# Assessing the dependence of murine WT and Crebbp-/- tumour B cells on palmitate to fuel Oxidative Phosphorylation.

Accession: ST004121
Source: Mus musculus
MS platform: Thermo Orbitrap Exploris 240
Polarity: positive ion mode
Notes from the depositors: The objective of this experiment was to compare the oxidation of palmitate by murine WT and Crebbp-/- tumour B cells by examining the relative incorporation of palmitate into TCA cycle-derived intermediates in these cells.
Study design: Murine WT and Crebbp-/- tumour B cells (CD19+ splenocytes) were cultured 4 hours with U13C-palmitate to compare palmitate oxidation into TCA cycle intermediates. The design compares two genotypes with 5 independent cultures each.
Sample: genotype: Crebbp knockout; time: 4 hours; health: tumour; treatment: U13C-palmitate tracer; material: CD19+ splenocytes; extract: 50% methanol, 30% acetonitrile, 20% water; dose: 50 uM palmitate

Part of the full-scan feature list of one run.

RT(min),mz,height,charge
2.76,426.182,5.7e4,-
2.79,304.288,8.5e4,-
2.79,212.137,7.0e4,-
2.81,212.089,3.3e5,-
2.81,657.256,1.4e5,-
2.81,109.076,1.2e5,-
2.81,182.190,6.2e4,-
2.82,212.108,6.6e4,-
2.84,194.118,8.4e5,-
2.84,152.047,7.9e4,-
2.85,446.169,2.2e5,-
2.87,215.094,1.8e5,-
2.87,551.211,8.2e4,2
2.87,867.341,7.0e4,-
2.87,166.975,6.0e4,-
2.90,232.154,7.3e5,1
2.90,656.253,4.5e5,-
2.90,419.316,7.0e4,-
2.91,236.168,2.5e5,-
2.91,445.667,1.2e5,-
2.93,85.076,1.4e6,-
2.93,98.071,9.9e5,-
2.93,103.087,9.4e5,-
2.93,212.090,3.4e5,-
2.93,124.087,2.7e5,-
2.93,339.621,2.7e5,2
2.93,101.071,2.3e5,-
2.93,550.709,1.9e5,-
2.93,239.201,6.8e4,-
2.93,87.055,6.5e4,-
2.93,142.098,5.7e4,-
2.95,447.161,1.2e5,-
2.95,616.288,6.8e4,-
2.96,150.113,1.9e5,-
2.96,461.139,1.0e5,-
2.98,194.085,9.4e5,-
2.98,212.088,3.7e5,-
2.98,453.188,9.5e4,-
2.98,658.249,6.3e4,-
2.99,180.066,1.5e5,-
2.99,256.059,7.6e4,-
3.01,242.100,1.3e5,-
3.01,182.072,1.2e5,-
3.01,536.141,6.3e4,-
3.01,406.203,5.6e4,-
3.02,157.170,1.0e5,-
3.02,179.126,7.0e4,-
3.04,216.066,7.3e4,-
3.05,212.099,6.7e5,-
3.05,245.150,5.9e4,-
3.07,194.085,8.6e5,-
3.08,405.199,2.5e5,-
3.12,479.192,5.4e5,1
3.13,268.104,1.0e6,1
3.13,186.124,5.1e5,-
3.15,276.181,8.4e5,1
3.15,282.201,8.0e5,1
3.16,215.094,1.7e5,-
3.18,388.342,8.2e4,-
3.18,212.110,6.6e4,-
3.19,95.061,1.4e6,-
3.22,162.076,1.2e5,-
3.24,171.076,7.0e4,-
3.24,338.342,5.6e4,-
3.27,95.061,1.4e6,-
3.27,178.123,4.0e5,-
3.27,238.092,6.9e4,-
3.29,315.301,9.5e4,-
3.30,316.069,7.2e4,-
3.32,212.100,7.8e5,-
3.33,136.062,1.3e5,-
3.35,645.127,7.7e4,-
3.36,85.076,9.3e5,-
3.36,103.087,7.4e5,-
3.36,210.134,5.8e5,1
3.36,212.089,3.4e5,-
3.36,98.071,3.3e5,-
3.36,115.087,1.0e5,-
3.36,110.071,7.7e4,-
3.40,266.233,6.4e4,-
3.41,194.085,8.8e5,-
3.41,467.147,5.7e4,-
3.43,114.055,9.5e4,-
3.44,258.058,1.9e5,-
3.44,200.055,1.5e5,-
3.44,325.154,9.4e4,-
3.46,218.066,2.3e5,-
3.46,132.066,9.6e4,-
3.46,134.072,6.3e4,-
3.46,469.146,5.7e4,-
3.47,114.066,3.5e5,-
3.47,253.103,3.2e5,1
3.49,299.258,5.5e4,-
3.50,85.076,1.4e6,-
3.50,103.087,9.2e5,-
3.50,219.142,9.1e5,-
3.50,98.071,6.6e5,-
3.50,124.087,3.1e5,-
3.50,101.071,2.1e5,-
3.50,97.076,6.7e4,-
3.52,220.145,4.8e5,-
3.53,221.149,1.3e5,-
3.57,166.072,1.1e5,-
3.58,95.061,1.5e6,-
3.60,194.085,8.6e5,-
3.60,212.090,3.5e5,-
3.60,271.227,6.3e4,-
3.60,400.161,5.5e4,-
3.61,189.073,2.3e5,-
3.61,193.095,6.0e4,-
3.63,253.264,7.5e4,-
3.64,339.170,6.6e4,-
3.66,229.155,6.8e4,-
3.67,120.081,8.3e5,1
3.67,377.174,3.3e5,1
3.69,149.060,8.4e4,-
3.69,226.082,8.1e4,-
3.71,95.061,1.5e6,-
3.71,548.297,1.3e5,1
3.77,183.080,5.7e4,-
3.80,298.115,9.6e4,-
3.83,530.143,1.1e5,-
3.85,319.055,1.5e5,-
3.88,570.458,5.9e4,-
3.89,194.118,8.3e5,-
3.94,118.086,7.3e5,-
3.94,307.151,7.6e4,-
3.95,159.028,1.8e5,-
3.97,223.169,6.2e4,-
4.00,573.174,3.2e5,1
4.00,362.086,2.3e5,1
4.00,458.671,1.1e5,-
4.00,239.097,5.7e4,-
4.02,85.076,4.2e5,-
4.02,103.087,3.5e5,-
4.02,98.071,2.1e5,-
4.03,564.214,8.0e4,2
4.03,600.185,7.4e4,-
4.05,132.102,1.2e6,-
4.05,473.180,1.2e5,-
4.05,577.720,5.9e4,-
4.06,239.098,1.0e5,-
4.06,408.368,6.0e4,-
4.08,194.085,8.9e5,-
4.08,432.183,1.1e5,-
4.08,144.102,1.0e5,-
4.08,283.070,1.0e5,-
4.08,466.197,9.1e4,-
4.08,239.100,8.8e4,-
4.08,474.172,7.8e4,-
4.08,511.108,6.2e4,-
4.09,261.088,1.2e6,1
4.09,186.124,5.1e5,-
4.09,409.212,3.2e5,-
4.09,710.275,2.0e5,1
4.09,688.293,1.0e5,1
4.09,240.103,8.2e4,-
4.09,330.264,5.8e4,-
4.11,477.205,1.1e6,1
4.11,342.169,8.4e5,1
4.11,472.176,6.8e5,-
4.11,683.264,3.5e5,1
4.11,499.187,2.0e5,1
4.11,661.282,1.1e5,-
4.11,240.106,9.7e4,-
4.11,167.118,5.6e4,-
4.13,112.051,4.3e5,1
4.13,439.186,1.8e5,1
4.13,228.098,1.8e5,-
4.13,737.286,5.9e4,-
4.14,186.124,5.3e5,-
4.14,286.238,8.2e4,-
4.14,353.126,6.2e4,-
4.16,370.201,4.6e5,-
4.16,212.089,3.7e5,-
4.16,277.062,1.9e5,-
4.16,76.076,1.2e5,-
4.16,410.216,7.4e4,-
4.16,168.096,5.9e4,-
4.17,97.040,6.0e4,-
4.20,371.204,6.9e4,-
4.22,262.165,1.4e5,-
4.22,196.080,5.9e4,-
4.22,133.079,5.8e4,-
4.23,130.050,1.2e5,-
4.25,132.099,7.2e4,-
4.26,370.234,2.0e5,-
4.30,124.087,6.3e5,-
4.30,101.071,3.2e5,-
4.30,128.082,2.0e5,-
4.30,212.083,8.9e4,-
4.30,87.055,7.6e4,-
4.31,219.098,1.5e5,-
4.31,344.193,6.5e4,-
4.33,194.085,1.1e6,-
4.34,87.100,7.1e4,-
4.34,242.158,6.0e4,-
4.34,197.117,5.9e4,-
4.36,194.118,8.7e5,-
4.37,199.169,6.7e4,-
4.39,110.060,6.8e4,-
4.40,212.109,7.0e4,-
4.40,148.060,6.1e4,-
4.40,174.112,5.9e4,-
4.42,204.116,2.0e5,-
4.42,239.200,7.5e4,-
4.42,126.091,5.9e4,-
4.43,216.098,4.2e5,1
4.45,162.076,6.4e5,1
4.45,204.114,1.0e5,-
4.47,242.223,8.0e4,-
4.47,251.185,5.8e4,-
4.47,229.143,5.5e4,-
4.48,204.128,3.0e5,-
4.48,179.005,9.1e4,-
4.48,425.362,9.1e4,-
4.48,290.072,5.6e4,-
4.50,215.094,1.8e5,-
4.50,353.207,1.5e5,-
4.50,527.157,5.8e4,-
4.51,207.133,1.3e6,1
4.51,486.281,1.9e5,-
4.51,85.029,1.1e5,-
4.51,468.390,6.1e4,-
4.51,226.993,6.0e4,-
4.51,405.223,5.5e4,-
4.53,205.120,1.8e5,-
4.53,188.128,1.0e5,-
4.53,145.050,5.8e4,-
4.53,208.170,5.6e4,-
4.54,241.216,9.8e4,-
4.54,124.087,5.9e4,-
4.54,203.085,5.5e4,-
4.56,204.131,1.5e5,-
4.56,406.222,6.9e4,-
4.56,213.185,6.6e4,-
4.56,206.138,6.2e4,-
4.57,206.135,1.2e5,-
4.57,204.135,6.5e4,-
4.57,267.174,5.5e4,-
4.59,186.124,6.4e5,-
4.59,340.122,7.6e4,-
4.61,194.118,8.4e5,-
4.61,269.247,8.8e4,-
4.64,189.087,1.3e5,-
4.64,512.416,6.0e4,-
4.64,168.096,5.6e4,-
4.64,182.190,5.6e4,-
4.65,119.070,6.6e4,-
4.65,406.203,6.5e4,-
4.65,283.165,5.7e4,-
4.67,118.068,1.0e5,-
4.67,100.074,6.9e4,-
4.67,331.186,6.5e4,-
4.68,235.165,1.4e5,-
4.71,103.050,2.8e5,-
4.71,468.162,1.0e5,-
4.71,522.379,6.7e4,-
4.71,163.133,6.5e4,-
4.71,191.094,6.1e4,-
4.73,366.187,5.4e5,1
4.73,343.190,4.5e5,1
4.73,338.156,2.0e5,-
4.73,371.218,7.2e4,-
4.73,444.271,6.9e4,-
4.74,194.118,8.4e5,-
4.74,118.089,4.8e5,-
4.74,257.074,4.3e5,-
4.74,273.048,1.0e5,-
4.74,217.082,6.6e4,-
4.76,514.312,4.1e5,1
4.76,235.092,2.5e5,-
4.76,118.090,2.2e5,-
4.76,252.119,1.5e5,-
4.76,192.159,6.5e4,-
4.76,210.079,6.1e4,-
4.78,269.088,9.5e4,-
4.78,291.069,6.7e4,-
4.79,212.143,6.6e4,-
4.81,267.232,6.6e4,-
4.82,164.092,1.3e5,-
4.82,212.081,8.9e4,-
4.82,149.023,6.3e4,-
4.85,137.046,8.3e4,-
4.85,251.091,5.6e4,-
4.88,194.085,1.1e6,-
4.88,150.128,4.6e5,-
4.92,277.199,7.1e4,-
4.93,186.124,7.0e5,-
4.93,267.195,5.6e4,-
4.95,532.269,9.8e4,-
4.96,133.032,4.0e5,-
4.96,361.146,3.0e5,1
4.96,104.053,2.1e5,-
4.96,152.054,1.9e5,-
4.98,151.062,2.5e5,-
4.98,316.285,5.7e4,-
5.01,143.082,6.0e4,-
5.02,166.053,9.1e4,-
5.04,182.085,1.1e5,-
5.04,329.005,9.5e4,-
5.06,212.089,4.3e5,-
5.06,394.046,7.7e4,-
5.06,211.169,7.4e4,-
5.09,224.092,5.6e4,-
5.12,176.128,1.9e5,-
5.15,188.071,1.3e6,-
5.15,118.086,8.1e5,-
5.15,138.055,1.6e5,-
5.15,406.203,7.2e4,-
5.15,212.110,5.8e4,-
5.16,186.124,7.4e5,-
5.16,255.232,7.1e4,-
5.20,194.118,8.8e5,-
5.21,176.092,7.3e4,-
5.23,147.092,7.5e5,-
5.23,416.185,6.6e5,-
5.23,434.039,1.0e5,-
5.24,103.087,1.1e6,-
5.24,98.071,8.5e5,-
5.24,139.050,5.4e5,1
5.24,101.071,2.3e5,-
5.24,142.098,6.3e4,-
5.26,159.092,7.9e4,-
5.27,417.189,1.4e5,-
5.27,328.202,6.4e4,-
5.29,186.124,7.5e5,-
5.29,123.055,2.1e5,-
5.29,383.205,1.1e5,-
5.32,256.059,8.3e4,-
5.32,212.034,7.6e4,-
5.32,187.097,5.6e4,-
5.34,382.201,7.0e5,-
5.34,166.086,2.7e5,-
5.35,645.127,7.4e4,-
5.38,118.086,6.7e5,-
5.40,235.080,3.0e5,-
5.41,212.107,8.8e4,-
5.43,92.071,7.4e4,-
5.43,249.123,7.0e4,-
5.44,455.181,8.5e5,1
5.44,244.093,7.4e5,1
5.44,126.137,4.6e5,-
5.44,112.051,2.4e5,-
5.44,104.107,8.2e4,-
5.44,266.075,6.5e4,-
5.46,616.288,6.7e4,-
5.48,147.092,6.9e5,-
5.48,316.162,1.5e5,-
5.51,186.124,8.7e5,-
5.51,212.088,4.6e5,-
5.51,550.709,2.0e5,-
5.52,127.050,6.1e5,-
5.52,212.109,7.7e4,-
5.52,261.144,7.1e4,-
5.52,467.147,5.7e4,-
5.55,315.159,9.8e5,-
5.55,175.071,6.6e4,-
5.55,229.199,6.5e4,-
5.55,340.619,6.3e4,-
5.55,156.077,6.2e4,-
5.55,110.060,5.6e4,-
5.57,424.187,5.4e5,-
5.57,641.685,5.9e4,-
5.58,656.253,4.0e5,-
5.58,547.701,5.9e4,-
5.60,98.071,6.3e5,-
5.60,103.087,4.7e5,-
5.62,291.069,5.6e4,-
5.63,166.107,1.3e5,-
5.63,152.057,1.1e5,-
5.65,127.050,1.2e6,1
5.65,194.118,1.0e6,-
5.65,216.066,8.3e4,-
5.66,186.124,8.3e5,-
5.66,97.040,6.0e4,-
5.68,126.103,2.0e5,-
5.68,401.195,1.0e5,-
5.68,425.188,1.0e5,-
5.68,114.055,6.0e4,-
5.69,116.071,3.6e5,-
5.69,657.256,1.2e5,-
5.69,329.174,8.9e4,-
5.69,469.166,8.6e4,-
5.71,103.050,2.7e5,-
5.71,385.197,1.4e5,-
5.71,339.170,1.4e5,-
5.71,338.156,9.5e4,-
5.71,500.297,6.2e4,-
5.72,125.130,9.6e5,1
5.72,235.093,2.1e5,-
5.72,215.127,5.6e4,-
5.74,360.222,6.0e5,1
5.74,72.081,3.7e5,-
5.74,627.116,1.5e5,-
5.74,340.123,1.4e5,-
5.74,679.251,1.0e5,-
5.75,257.074,6.1e5,1
5.75,468.162,4.6e5,-
5.75,425.179,3.1e5,1
